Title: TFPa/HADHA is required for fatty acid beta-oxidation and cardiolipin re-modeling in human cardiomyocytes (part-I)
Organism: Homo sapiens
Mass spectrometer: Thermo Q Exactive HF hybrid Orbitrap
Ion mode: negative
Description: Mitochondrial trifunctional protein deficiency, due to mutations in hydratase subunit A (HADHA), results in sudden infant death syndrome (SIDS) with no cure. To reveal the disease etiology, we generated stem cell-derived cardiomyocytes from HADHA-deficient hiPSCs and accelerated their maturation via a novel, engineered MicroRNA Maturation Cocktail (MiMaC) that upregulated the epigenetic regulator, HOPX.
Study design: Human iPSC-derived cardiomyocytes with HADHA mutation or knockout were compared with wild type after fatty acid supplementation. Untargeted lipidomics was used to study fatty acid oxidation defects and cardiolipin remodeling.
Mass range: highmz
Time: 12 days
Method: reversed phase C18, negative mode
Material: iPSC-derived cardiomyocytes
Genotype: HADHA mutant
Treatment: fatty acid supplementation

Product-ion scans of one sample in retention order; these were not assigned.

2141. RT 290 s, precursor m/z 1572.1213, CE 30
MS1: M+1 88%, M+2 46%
78.9576 : 84;
121.9697 : 37;
147.9719 : 41;
168.0441 : 48;
253.2175 : 474;
255.2329 : 999;
283.2626 : 76;
294.3297 : 43;
303.2340 : 562;
304.2385 : 235;
713.1277 : 45;
716.5240 : 436;
766.5450 : 427;
1260.4675 : 50

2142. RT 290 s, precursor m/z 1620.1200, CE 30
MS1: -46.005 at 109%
72.6763 : 73;
78.9576 : 317;
152.9947 : 493;
251.1171 : 80;
283.2646 : 999;
304.2457 : 423;
331.2657 : 165;
419.2573 : 344;
437.2648 : 108;
446.8523 : 72;
537.7888 : 92;
698.9214 : 98;
710.7205 : 112;
751.5250 : 308;
838.5626 : 531;
1344.5803 : 93

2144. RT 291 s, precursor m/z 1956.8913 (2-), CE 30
76.1650 : 170;
78.9577 : 271;
79.2514 : 153;
79.3601 : 149;
102.5594 : 188;
152.9946 : 259;
204.5513 : 177;
225.9545 : 158;
255.2319 : 676;
283.2632 : 999;
303.2339 : 608;
304.2558 : 675;
331.2624 : 201;
390.7527 : 166;
419.2595 : 209;
600.0422 : 163;
710.7175 : 173;
716.5294 : 218;
762.4756 : 198;
766.5351 : 555;
858.7557 : 161;
1369.3251 : 189

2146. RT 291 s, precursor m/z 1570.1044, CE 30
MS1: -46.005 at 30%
72.3165 : 119;
78.9578 : 310;
97.3722 : 134;
147.1540 : 156;
152.9949 : 232;
162.0440 : 178;
283.2640 : 913;
304.2572 : 999;
331.2646 : 301;
419.2578 : 192;
751.5287 : 751;
838.5603 : 896;
983.0180 : 177;
1353.4291 : 202

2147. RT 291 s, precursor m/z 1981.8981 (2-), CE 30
75.5286 : 179;
186.1279 : 180;
283.2654 : 324;
303.2329 : 248;
304.2549 : 999;
401.5022 : 191;
766.5333 : 215;
2759.6643 : 241;
3100.9856 : 217;
3283.9187 : 305;
3706.1870 : 269

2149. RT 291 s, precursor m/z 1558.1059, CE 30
79.9479 : 112;
96.4210 : 110;
102.2794 : 124;
215.5829 : 118;
241.2776 : 121;
253.2172 : 224;
255.2324 : 999;
303.2336 : 610;
304.2556 : 678;
440.2415 : 130;
716.5162 : 244;
766.5360 : 481;
1018.0239 : 136;
1024.8080 : 118;
1476.3641 : 149

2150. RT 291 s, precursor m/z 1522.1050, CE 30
153.0754 : 108;
208.7115 : 112;
253.2175 : 765;
255.2331 : 999;
277.7392 : 116;
304.2339 : 626;
712.9865 : 222;
716.5212 : 895

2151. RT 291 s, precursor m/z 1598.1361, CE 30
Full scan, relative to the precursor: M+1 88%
104.8442 : 193;
164.2420 : 206;
253.2175 : 766;
255.2332 : 356;
303.2336 : 256;
304.2355 : 999;
328.9574 : 198;
399.6443 : 195;
742.5453 : 339;
766.5391 : 435

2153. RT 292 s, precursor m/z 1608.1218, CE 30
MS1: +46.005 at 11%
72.7396 : 154;
126.7024 : 170;
170.5805 : 172;
219.5226 : 181;
239.2096 : 145;
239.9586 : 152;
248.7790 : 171;
255.2344 : 257;
303.2318 : 825;
304.2429 : 999;
589.1904 : 162;
712.8386 : 225;
713.1605 : 163;
766.5383 : 758;
1142.4874 : 178;
1320.6134 : 174;
1458.6919 : 212

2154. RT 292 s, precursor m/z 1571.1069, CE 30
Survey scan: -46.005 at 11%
78.9580 : 443;
110.4638 : 84;
152.9946 : 645;
169.7537 : 95;
274.0633 : 93;
283.2649 : 999;
284.2683 : 128;
304.2542 : 645;
331.2630 : 315;
419.2593 : 156;
422.3224 : 103;
714.0068 : 151;
751.5358 : 162;
752.5287 : 376;
838.5540 : 122;
839.5623 : 211;
1181.5646 : 91

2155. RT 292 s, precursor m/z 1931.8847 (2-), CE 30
79.8841 : 191;
101.4543 : 174;
102.3199 : 196;
108.7964 : 177;
119.1042 : 185;
120.5167 : 192;
120.6911 : 205;
139.2517 : 199;
152.9950 : 260;
253.2156 : 240;
255.2325 : 827;
283.2637 : 357;
304.2468 : 999;
330.5612 : 227;
333.0929 : 212;
494.6546 : 225;
610.7574 : 224;
640.0139 : 213;
710.7891 : 232;
2660.5088 : 247;
2947.5679 : 255

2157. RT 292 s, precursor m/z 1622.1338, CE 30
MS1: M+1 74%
76.9907 : 57;
78.9575 : 240;
114.7348 : 70;
152.9950 : 333;
159.8229 : 65;
224.0679 : 77;
255.2332 : 655;
283.2646 : 381;
284.2684 : 110;
303.2331 : 999;
304.2481 : 434;
398.7102 : 74;
419.2559 : 83;
476.6157 : 75;
712.5438 : 95;
751.5103 : 72;
752.5289 : 234;
766.5415 : 961

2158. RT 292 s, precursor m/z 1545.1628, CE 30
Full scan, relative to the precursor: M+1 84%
78.9577 : 242;
98.4736 : 140;
113.0014 : 123;
130.5221 : 139;
152.9945 : 133;
168.0434 : 159;
304.2491 : 677;
337.1863 : 155;
427.3288 : 154;
689.5629 : 999;
710.6782 : 250;
1116.0845 : 146

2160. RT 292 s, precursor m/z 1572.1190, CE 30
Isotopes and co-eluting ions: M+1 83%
71.7863 : 51;
78.9580 : 208;
96.3722 : 52;
121.9064 : 56;
152.9956 : 194;
155.1571 : 52;
174.6676 : 48;
237.1107 : 52;
253.2170 : 624;
255.2333 : 999;
283.2646 : 277;
303.2348 : 479;
304.2389 : 358;
411.0711 : 52;
478.3993 : 62;
713.4736 : 67;
716.5313 : 472;
752.5244 : 65;
766.5374 : 580;
840.5815 : 77;
1129.1033 : 70

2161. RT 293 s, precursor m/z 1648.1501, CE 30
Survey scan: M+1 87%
70.1823 : 182;
76.9974 : 201;
83.0372 : 188;
91.1232 : 184;
133.0628 : 195;
144.9522 : 166;
152.9945 : 177;
168.2169 : 188;
255.2328 : 296;
283.2648 : 284;
303.2339 : 999;
304.2334 : 496;
655.0903 : 260;
710.7338 : 182;
766.5320 : 289

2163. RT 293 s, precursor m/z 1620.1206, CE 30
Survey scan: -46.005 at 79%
78.5093 : 72;
78.9578 : 173;
83.0250 : 71;
98.6699 : 77;
146.3852 : 69;
152.9949 : 418;
170.1065 : 70;
182.8617 : 69;
222.8159 : 86;
283.2637 : 999;
288.2173 : 90;
300.5941 : 76;
304.2224 : 172;
304.2633 : 330;
331.2669 : 106;
359.5816 : 90;
419.2593 : 115;
671.2258 : 84;
751.5305 : 344;
838.5507 : 277;
1412.6754 : 85;
1583.3145 : 97

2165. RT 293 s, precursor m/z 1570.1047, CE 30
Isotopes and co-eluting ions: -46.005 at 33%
78.9577 : 294;
97.3346 : 61;
103.3331 : 52;
152.9943 : 624;
172.1596 : 59;
195.1677 : 53;
212.5552 : 54;
225.8537 : 58;
283.2640 : 999;
304.2300 : 204;
331.2638 : 278;
419.2574 : 326;
437.2704 : 69;
751.5340 : 506;
755.2070 : 60;
838.5566 : 521

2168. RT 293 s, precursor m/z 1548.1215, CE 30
70.1807 : 104;
70.4796 : 117;
74.6126 : 127;
79.2431 : 134;
138.3109 : 121;
253.2159 : 999;
255.2322 : 648;
279.2324 : 180;
281.2470 : 222;
304.2325 : 525;
716.5226 : 518;
742.5430 : 722;
1249.5885 : 180

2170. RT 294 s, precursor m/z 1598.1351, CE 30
73.8593 : 120;
78.9580 : 175;
80.5443 : 131;
84.6119 : 119;
94.4660 : 119;
137.8038 : 133;
152.9948 : 229;
174.7899 : 125;
200.0946 : 116;
208.6546 : 123;
233.0424 : 116;
253.2176 : 986;
255.2316 : 863;
276.0971 : 142;
281.2481 : 506;
283.2641 : 232;
303.2321 : 999;
304.2422 : 752;
712.3340 : 180;
716.5215 : 583;
792.5494 : 643;
938.0591 : 138

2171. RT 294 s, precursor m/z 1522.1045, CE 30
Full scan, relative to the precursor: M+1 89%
81.2680 : 70;
102.5875 : 73;
110.4019 : 67;
159.7145 : 67;
253.2164 : 999;
255.2324 : 665;
304.2437 : 375;
316.2260 : 67;
344.6471 : 69;
709.0901 : 75;
710.6614 : 86;
716.5261 : 703;
1340.1099 : 75

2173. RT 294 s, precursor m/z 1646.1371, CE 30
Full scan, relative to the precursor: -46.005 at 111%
78.9579 : 170;
107.7889 : 93;
118.6751 : 102;
152.9949 : 382;
191.6591 : 106;
283.2640 : 999;
304.2460 : 597;
331.2652 : 116;
331.7349 : 102;
343.6477 : 98;
383.9478 : 106;
419.2625 : 108;
457.1812 : 97;
713.5696 : 141;
713.6951 : 101;
751.5293 : 481;
789.8540 : 114;
838.5617 : 219;
898.8911 : 111;
1103.7797 : 112;
1141.0303 : 103;
1387.2845 : 117

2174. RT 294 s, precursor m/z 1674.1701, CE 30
106.4683 : 83;
173.3001 : 79;
259.2439 : 79;
281.2479 : 711;
282.2517 : 142;
303.2329 : 999;
304.2414 : 593;
331.7388 : 98;
710.7164 : 103;
792.5560 : 481;
793.5594 : 450;
812.8355 : 102

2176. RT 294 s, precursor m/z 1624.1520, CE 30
73.3828 : 134;
93.1597 : 145;
129.8380 : 155;
204.6480 : 138;
253.2174 : 258;
255.2336 : 737;
267.7952 : 154;
279.2329 : 667;
281.2495 : 999;
303.2326 : 949;
304.2356 : 646;
472.1677 : 146;
482.9959 : 157;
498.5180 : 135;
584.6922 : 175;
722.1687 : 152;
742.5386 : 621;
792.5522 : 714

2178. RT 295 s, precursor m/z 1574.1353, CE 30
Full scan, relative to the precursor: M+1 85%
95.9935 : 94;
108.8367 : 89;
253.2178 : 482;
255.2330 : 712;
279.2321 : 999;
281.2505 : 216;
304.2590 : 317;
360.8833 : 97;
443.5907 : 99;
471.2894 : 89;
597.1716 : 109;
742.5365 : 680;
764.5029 : 103;
1325.4666 : 109

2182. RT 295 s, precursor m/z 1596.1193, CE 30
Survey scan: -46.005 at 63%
72.2562 : 87;
78.9578 : 173;
82.2305 : 82;
86.3987 : 99;
86.9247 : 81;
100.1955 : 86;
137.8298 : 87;
152.9948 : 465;
195.8718 : 80;
221.3292 : 82;
283.2646 : 999;
304.2262 : 188;
304.2659 : 248;
419.2601 : 192;
617.6515 : 103;
713.1787 : 161;
751.5276 : 170;
788.5448 : 122;
790.8625 : 91;
838.5605 : 195;
1061.0997 : 106

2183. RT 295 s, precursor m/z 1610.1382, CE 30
70.3258 : 223;
74.1875 : 254;
76.3012 : 240;
78.3630 : 215;
119.1809 : 244;
156.9094 : 271;
279.2344 : 335;
281.2483 : 350;
303.2327 : 999;
304.2261 : 490;
304.2660 : 651;
414.4076 : 289;
473.9388 : 253;
630.4586 : 254;
742.5361 : 309;
1049.5526 : 324;
1176.9601 : 270

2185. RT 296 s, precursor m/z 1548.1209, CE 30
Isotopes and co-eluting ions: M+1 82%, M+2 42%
78.9576 : 89;
89.0443 : 88;
89.1763 : 81;
253.2167 : 999;
255.2331 : 693;
279.2330 : 336;
281.2485 : 135;
304.2508 : 443;
416.5768 : 97;
710.5908 : 95;
716.5192 : 472;
742.5384 : 482;
1095.5151 : 88;
1205.1605 : 113;
1379.9099 : 106

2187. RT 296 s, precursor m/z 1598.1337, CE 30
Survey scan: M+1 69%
73.4448 : 176;
152.9948 : 406;
253.2172 : 380;
255.2332 : 398;
281.2478 : 713;
283.2637 : 910;
284.2663 : 212;
303.2325 : 723;
304.2498 : 999;
716.5215 : 336

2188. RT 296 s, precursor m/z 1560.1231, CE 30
99.6310 : 194;
125.0497 : 237;
128.6388 : 203;
141.1591 : 281;
255.2335 : 440;
279.2313 : 999;
304.2538 : 935;
329.0654 : 226;
352.6011 : 244;
381.1161 : 229;
521.2137 : 245;
568.6213 : 295;
710.6957 : 273;
742.5363 : 295;
743.5405 : 478;
944.2614 : 232

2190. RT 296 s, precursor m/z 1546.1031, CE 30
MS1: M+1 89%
78.9578 : 263;
80.2580 : 54;
84.2563 : 61;
140.0223 : 67;
152.9949 : 407;
169.4036 : 59;
281.2495 : 462;
283.2645 : 999;
303.2321 : 90;
304.2371 : 342;
419.2575 : 322;
701.5129 : 348;
712.5945 : 115;
788.5384 : 328;
918.1387 : 64

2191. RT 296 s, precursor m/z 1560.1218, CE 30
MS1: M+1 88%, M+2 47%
81.2003 : 122;
215.3517 : 126;
254.6586 : 160;
255.2332 : 271;
279.2324 : 999;
281.2480 : 216;
304.2536 : 695;
369.3561 : 132;
385.8478 : 140;
405.0876 : 132;
452.7528 : 143;
710.6371 : 212;
742.5399 : 767;
1003.3558 : 156

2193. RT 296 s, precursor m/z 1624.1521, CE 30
136.0636 : 123;
181.0822 : 119;
253.2173 : 411;
255.2319 : 472;
279.2333 : 981;
281.2492 : 779;
303.2333 : 861;
304.2491 : 654;
341.6714 : 99;
358.3367 : 105;
455.4130 : 112;
742.5376 : 999;
792.5585 : 882

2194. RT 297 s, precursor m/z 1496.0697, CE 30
122.8962 : 99;
199.0474 : 91;
255.2318 : 856;
303.2324 : 999;
304.2462 : 499;
327.1884 : 109;
454.0441 : 98;
710.6904 : 133;
738.5122 : 789

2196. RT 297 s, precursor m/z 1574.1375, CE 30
75.6921 : 53;
93.4099 : 54;
97.3924 : 56;
103.7538 : 55;
114.0902 : 66;
153.4637 : 59;
233.6693 : 61;
253.2166 : 643;
255.2330 : 630;
279.2328 : 999;
281.2491 : 431;
304.2286 : 139;
304.2693 : 92;
671.4058 : 61;
742.5404 : 986;
767.1926 : 63

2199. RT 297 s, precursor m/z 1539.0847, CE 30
76.7366 : 81;
78.9575 : 122;
80.3353 : 81;
109.6322 : 76;
123.4708 : 84;
127.3409 : 78;
152.9947 : 414;
259.6608 : 88;
269.2488 : 96;
281.2491 : 320;
283.2644 : 999;
304.2616 : 404;
419.2575 : 136;
701.5093 : 369;
712.2081 : 159;
788.5325 : 294;
1193.9706 : 110

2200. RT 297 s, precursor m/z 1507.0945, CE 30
72.4214 : 58;
81.8683 : 57;
82.3975 : 50;
90.6776 : 52;
91.8252 : 48;
122.3396 : 62;
152.9956 : 71;
177.4766 : 56;
224.9923 : 54;
245.7293 : 57;
269.2489 : 999;
304.2397 : 242;
304.2764 : 69;
415.6160 : 56;
484.5282 : 69;
706.5250 : 61;
749.5339 : 525

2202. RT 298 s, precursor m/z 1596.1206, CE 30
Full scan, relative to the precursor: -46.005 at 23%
76.5206 : 94;
78.9577 : 173;
120.4615 : 92;
137.0724 : 88;
152.9953 : 346;
176.5664 : 77;
182.1738 : 103;
216.6605 : 84;
261.9626 : 105;
281.2473 : 115;
283.2647 : 999;
304.2224 : 191;
304.2627 : 344;
331.2647 : 106;
419.2577 : 172;
701.5206 : 160;
712.8441 : 139;
788.5403 : 142

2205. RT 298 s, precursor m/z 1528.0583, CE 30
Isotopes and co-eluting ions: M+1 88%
70.7726 : 133;
78.9581 : 170;
79.8527 : 142;
90.2604 : 154;
110.3727 : 162;
152.9951 : 568;
216.1238 : 174;
217.8397 : 174;
224.0691 : 197;
264.0725 : 165;
281.2498 : 284;
283.2648 : 999;
304.2236 : 291;
304.2653 : 402;
351.8842 : 161;
622.7749 : 153;
701.5141 : 617;
712.0726 : 216;
760.6637 : 157;
788.5458 : 353

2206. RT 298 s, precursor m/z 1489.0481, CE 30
132.1549 : 77;
199.0626 : 72;
203.0812 : 69;
260.9781 : 66;
269.2481 : 999;
304.2428 : 319;
305.1728 : 63;
580.5600 : 68;
685.4155 : 78;
749.5377 : 744;
940.9334 : 67;
1019.0348 : 77;
1266.6238 : 71

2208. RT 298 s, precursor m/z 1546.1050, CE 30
73.9085 : 33;
74.8237 : 32;
78.9578 : 289;
106.8714 : 34;
108.6920 : 34;
116.7515 : 31;
121.1023 : 30;
132.7100 : 42;
152.9949 : 375;
200.8116 : 36;
227.6893 : 35;
281.2480 : 339;
283.2643 : 999;
297.7439 : 36;
304.2500 : 193;
352.0206 : 52;
419.2577 : 308;
437.2661 : 146;
532.9960 : 40;
541.5391 : 39;
701.5123 : 672;
788.5453 : 574

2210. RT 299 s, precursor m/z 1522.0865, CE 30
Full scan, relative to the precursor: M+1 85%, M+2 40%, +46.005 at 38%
78.9576 : 172;
88.9640 : 155;
255.2330 : 684;
268.5354 : 162;
303.2324 : 999;
304.2509 : 706;
378.4617 : 182;
556.6601 : 164;
710.7119 : 240;
738.5033 : 363

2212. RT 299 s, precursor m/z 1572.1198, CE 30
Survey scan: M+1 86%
78.9578 : 265;
87.1285 : 75;
108.6250 : 78;
145.2926 : 85;
152.9951 : 443;
188.9698 : 98;
205.6696 : 84;
281.2502 : 293;
283.2648 : 999;
304.2429 : 390;
413.2014 : 77;
419.2598 : 148;
660.3585 : 78;
701.5207 : 506;
710.6710 : 84;
788.5427 : 313;
1359.6741 : 95

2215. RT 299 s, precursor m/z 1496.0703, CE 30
95.9488 : 182;
196.8239 : 206;
255.2322 : 372;
303.2312 : 999;
304.2550 : 699;
528.3479 : 181;
738.5064 : 354;
788.9553 : 181;
800.0695 : 171;
883.7166 : 187;
967.2174 : 193;
1121.3422 : 190;
1191.8544 : 210

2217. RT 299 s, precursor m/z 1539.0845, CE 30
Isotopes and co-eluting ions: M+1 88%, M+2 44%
78.9579 : 226;
115.9847 : 42;
145.7841 : 37;
152.9944 : 480;
269.2494 : 212;
281.2495 : 299;
283.2642 : 999;
304.2390 : 218;
304.2749 : 45;
344.7241 : 43;
417.2404 : 46;
419.2563 : 364;
437.2679 : 64;
500.1828 : 43;
701.5153 : 587;
749.5319 : 89;
788.5430 : 642;
1100.7916 : 44

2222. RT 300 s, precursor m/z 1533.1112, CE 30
71.7631 : 47;
81.3120 : 54;
93.0812 : 41;
96.0298 : 44;
98.2825 : 41;
180.7094 : 45;
269.2487 : 999;
304.2532 : 249;
493.4862 : 63;
712.4080 : 57;
749.5331 : 479

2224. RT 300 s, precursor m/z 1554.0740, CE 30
72.3825 : 131;
78.9582 : 162;
121.4607 : 146;
152.9948 : 250;
182.5864 : 146;
216.9353 : 143;
260.2476 : 157;
281.2484 : 209;
283.2651 : 996;
291.5470 : 140;
304.2443 : 999;
357.6576 : 180;
419.2550 : 218;
459.6236 : 149;
701.5124 : 351;
712.1877 : 248;
723.7927 : 151;
788.5465 : 645

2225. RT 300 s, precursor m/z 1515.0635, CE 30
102.7356 : 69;
121.3016 : 59;
129.5176 : 58;
195.7982 : 66;
218.1988 : 64;
236.9262 : 61;
269.2489 : 999;
304.2665 : 137;
749.5337 : 380

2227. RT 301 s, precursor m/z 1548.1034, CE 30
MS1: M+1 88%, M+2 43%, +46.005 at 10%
72.5208 : 57;
72.9938 : 65;
78.9578 : 80;
140.0099 : 71;
141.0271 : 55;
152.9947 : 56;
281.2480 : 704;
283.2665 : 72;
303.2330 : 999;
304.2573 : 242;
565.2925 : 61;
764.5275 : 481;
874.4686 : 64;
930.3056 : 71

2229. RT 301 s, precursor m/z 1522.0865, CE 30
80.5979 : 142;
90.5478 : 128;
142.8261 : 147;
281.2484 : 271;
303.2332 : 999;
304.2323 : 681;
363.9946 : 140;
394.3606 : 149;
534.1861 : 161;
712.2864 : 154;
764.5235 : 313;
1330.5521 : 159;
1331.7075 : 142;
1466.5403 : 145

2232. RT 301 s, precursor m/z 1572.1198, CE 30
78.9578 : 170;
120.3874 : 90;
124.8237 : 84;
141.7405 : 80;
152.9951 : 377;
281.2488 : 458;
283.2639 : 999;
303.2342 : 186;
304.2471 : 585;
321.3474 : 94;
419.2569 : 388;
437.2683 : 129;
701.5135 : 373;
764.5223 : 155;
788.5560 : 613

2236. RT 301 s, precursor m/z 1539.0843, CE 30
103.9892 : 153;
108.1972 : 178;
125.9999 : 183;
126.4690 : 172;
144.7591 : 144;
146.1364 : 173;
152.9962 : 168;
220.4632 : 187;
283.2638 : 370;
304.2455 : 999;
419.2582 : 272;
701.5224 : 193;
1514.8003 : 195

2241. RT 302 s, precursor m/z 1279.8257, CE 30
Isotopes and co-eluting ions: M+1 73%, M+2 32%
87.0076 : 480;
87.0869 : 218;
94.0921 : 236;
156.9732 : 287;
212.0215 : 234;
223.0397 : 247;
290.0877 : 999;
304.2291 : 558;
304.2664 : 527;
586.1086 : 302;
851.8315 : 278;
1112.5076 : 311;
1279.8142 : 412

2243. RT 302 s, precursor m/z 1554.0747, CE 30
78.9576 : 230;
96.9681 : 61;
152.9948 : 400;
281.2488 : 383;
283.2647 : 999;
304.2398 : 393;
419.2563 : 145;
437.2688 : 99;
554.3168 : 65;
701.5170 : 482;
712.2658 : 79;
788.5385 : 260;
846.8267 : 72

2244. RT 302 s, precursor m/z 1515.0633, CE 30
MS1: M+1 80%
76.8115 : 175;
113.0660 : 160;
187.7057 : 175;
207.8142 : 182;
269.2480 : 353;
304.2420 : 999;
710.6556 : 261;
737.6628 : 179;
749.5334 : 365;
1312.2064 : 184;
1444.2721 : 212

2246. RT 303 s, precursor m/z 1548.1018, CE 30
75.6491 : 65;
102.3087 : 66;
131.3847 : 72;
214.9038 : 69;
281.2490 : 865;
303.2329 : 999;
304.2572 : 334;
340.9872 : 85;
764.5225 : 508

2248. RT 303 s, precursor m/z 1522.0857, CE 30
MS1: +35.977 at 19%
73.3543 : 75;
97.3558 : 73;
188.6405 : 83;
281.2484 : 648;
303.2332 : 999;
304.2448 : 465;
371.8287 : 87;
764.5239 : 962;
1195.0929 : 94

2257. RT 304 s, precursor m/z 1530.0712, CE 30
80.1478 : 60;
82.3221 : 57;
83.3969 : 53;
85.0331 : 55;
99.7662 : 67;
103.2926 : 65;
254.3218 : 69;
281.2483 : 609;
303.2334 : 999;
304.2346 : 307;
438.4332 : 63;
704.5544 : 70;
710.6756 : 87;
746.5178 : 95;
764.5271 : 590;
1513.2192 : 87

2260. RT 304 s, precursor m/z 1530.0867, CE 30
70.6034 : 126;
188.2544 : 131;
273.5191 : 118;
281.2484 : 763;
303.2338 : 999;
304.2605 : 715;
649.7330 : 142;
712.5650 : 240;
746.5131 : 176;
764.5252 : 652;
915.1509 : 163

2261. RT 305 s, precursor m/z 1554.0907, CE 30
78.9576 : 255;
101.4906 : 125;
102.0554 : 134;
112.2801 : 127;
152.0689 : 148;
152.2397 : 150;
152.9953 : 248;
153.9638 : 126;
176.9797 : 158;
225.0646 : 133;
281.2494 : 521;
283.2645 : 999;
304.2299 : 579;
361.4987 : 152;
419.2591 : 208;
524.6879 : 131;
535.5632 : 138;
701.5113 : 563;
710.6882 : 233;
788.5416 : 692

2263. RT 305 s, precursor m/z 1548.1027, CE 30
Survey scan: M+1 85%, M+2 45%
80.0953 : 120;
104.9671 : 140;
139.8359 : 128;
148.7772 : 149;
169.1670 : 121;
256.4696 : 127;
281.2486 : 700;
303.2340 : 999;
304.2462 : 721;
318.0139 : 133;
347.9490 : 138;
378.1764 : 140;
471.5450 : 136;
764.5197 : 613

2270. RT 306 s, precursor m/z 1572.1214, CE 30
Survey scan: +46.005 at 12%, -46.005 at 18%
78.9576 : 244;
109.5584 : 147;
113.2664 : 146;
152.9944 : 579;
281.2463 : 233;
283.2643 : 999;
304.2357 : 694;
304.2725 : 258;
383.9998 : 162;
419.2603 : 210;
653.4387 : 156;
701.5090 : 268;
713.1377 : 275;
748.9531 : 158;
788.5417 : 325;
1005.5719 : 164

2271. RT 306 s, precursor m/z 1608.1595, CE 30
90.9695 : 214;
102.7302 : 212;
106.8564 : 277;
112.1176 : 226;
117.2048 : 221;
117.2800 : 205;
119.0225 : 252;
143.2105 : 210;
255.2336 : 315;
275.2216 : 242;
303.2339 : 999;
304.2524 : 886;
305.2487 : 309

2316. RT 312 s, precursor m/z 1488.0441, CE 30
78.9578 : 153;
227.2853 : 115;
255.2334 : 647;
270.8550 : 130;
303.2332 : 999;
304.2293 : 252;
304.2675 : 247;
329.2497 : 557;
436.2798 : 139;
443.9724 : 135;
712.3237 : 231;
722.5111 : 468;
764.5242 : 498
